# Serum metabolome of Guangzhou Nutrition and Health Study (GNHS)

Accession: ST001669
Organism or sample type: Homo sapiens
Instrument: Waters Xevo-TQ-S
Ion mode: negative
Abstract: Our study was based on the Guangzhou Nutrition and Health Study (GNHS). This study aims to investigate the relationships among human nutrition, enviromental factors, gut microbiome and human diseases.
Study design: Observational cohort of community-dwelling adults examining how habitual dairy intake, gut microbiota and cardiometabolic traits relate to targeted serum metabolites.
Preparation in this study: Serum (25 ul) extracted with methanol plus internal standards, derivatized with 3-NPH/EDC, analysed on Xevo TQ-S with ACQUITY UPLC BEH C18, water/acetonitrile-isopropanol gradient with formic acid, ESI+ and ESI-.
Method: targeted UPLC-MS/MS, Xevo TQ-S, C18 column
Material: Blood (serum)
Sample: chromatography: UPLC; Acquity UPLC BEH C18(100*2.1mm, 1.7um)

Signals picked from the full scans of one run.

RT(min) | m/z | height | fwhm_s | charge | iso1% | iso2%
1.86 | 209.900 | 6.0e3 | 1 | - | - | -
1.90 | 209.900 | 2.8e3 | 1 | - | - | -
1.91 | 263.000 | 1.3e5 | 9 | - | - | -
1.93 | 300.000 | 4.0e4 | 3 | - | - | -
2.00 | 251.000 | 1.6e4 | 2 | - | - | -
2.02 | 270.000 | 3.9e5 | 5 | - | - | -
2.04 | 276.000 | 7.8e2 | 1 | - | - | -
2.04 | 300.000 | 3.0e4 | 3 | - | - | -
2.05 | 209.900 | 1.7e4 | 2 | - | - | -
2.05 | 179.900 | 4.0e4 | 7 | - | - | -
2.08 | 251.000 | 1.1e4 | 2 | - | - | -
2.08 | 237.000 | 1.4e4 | 2 | - | - | -
2.11 | 307.900 | 4.5e3 | 1 | - | - | -
2.14 | 300.000 | 9.4e3 | 3 | - | - | -
2.16 | 209.900 | 1.0e4 | 2 | - | - | -
2.19 | 280.900 | 5.3e2 | 1 | - | - | -
2.20 | 179.900 | 5.7e4 | 2 | - | - | -
2.21 | 300.000 | 2.8e4 | 3 | - | - | -
2.21 | 251.000 | 1.2e4 | 2 | - | - | -
2.24 | 443.100 | 1.0e5 | 5 | - | - | -
2.24 | 263.000 | 8.3e3 | 3 | - | - | -
2.24 | 237.000 | 2.6e4 | 1 | - | - | -
2.26 | 307.900 | 4.9e3 | 3 | - | - | -
2.26 | 270.000 | 8.4e3 | 2 | - | - | -
2.27 | 251.000 | 2.6e4 | 3 | - | - | -
2.27 | 300.000 | 1.5e4 | 1 | - | - | -
2.30 | 209.900 | 1.9e4 | 3 | - | - | -
2.32 | 263.000 | 4.7e3 | 2 | - | - | -
2.33 | 239.900 | 5.4e5 | 4 | - | - | -
2.34 | 300.000 | 2.2e4 | 3 | - | - | -
2.37 | 307.900 | 1.7e4 | 4 | - | - | -
2.38 | 263.000 | 6.9e3 | 1 | - | - | -
2.40 | 179.900 | 6.1e4 | 4 | - | - | -
2.42 | 263.000 | 2.4e3 | 1 | - | - | -
2.48 | 239.900 | 9.2e3 | 2 | - | - | -
2.50 | 263.000 | 6.9e3 | 2 | - | - | -
2.50 | 237.000 | 3.9e5 | 5 | - | - | -
2.58 | 300.000 | 2.5e4 | 1 | - | - | -
2.61 | 237.000 | 4.3e3 | 1 | - | - | -
2.63 | 251.000 | 2.9e4 | 1 | - | - | -
2.64 | 325.900 | 5.3e4 | 2 | - | - | -
2.64 | 280.900 | 1.1e5 | 3 | - | - | -
2.66 | 300.000 | 1.2e4 | 2 | - | - | -
2.68 | 307.900 | 9.2e3 | 1 | - | - | -
2.68 | 237.000 | 4.4e3 | 2 | - | - | -
2.68 | 209.900 | 1.0e6 | 4 | - | - | -
2.70 | 263.000 | 1.5e5 | 5 | - | - | -
2.72 | 300.000 | 1.2e4 | 1 | - | - | -
2.72 | 476.100 | 1.4e4 | 2 | - | - | -
2.76 | 307.900 | 6.4e3 | 1 | - | - | -
2.77 | 251.000 | 2.5e5 | 5 | - | - | -
2.79 | 300.000 | 2.3e4 | 1 | - | - | -
2.80 | 209.900 | 2.4e4 | 1 | - | - | -
2.88 | 251.000 | 5.6e4 | 1 | - | - | -
2.94 | 263.000 | 2.3e3 | 1 | - | - | -
2.95 | 300.000 | 1.3e4 | 2 | - | - | -
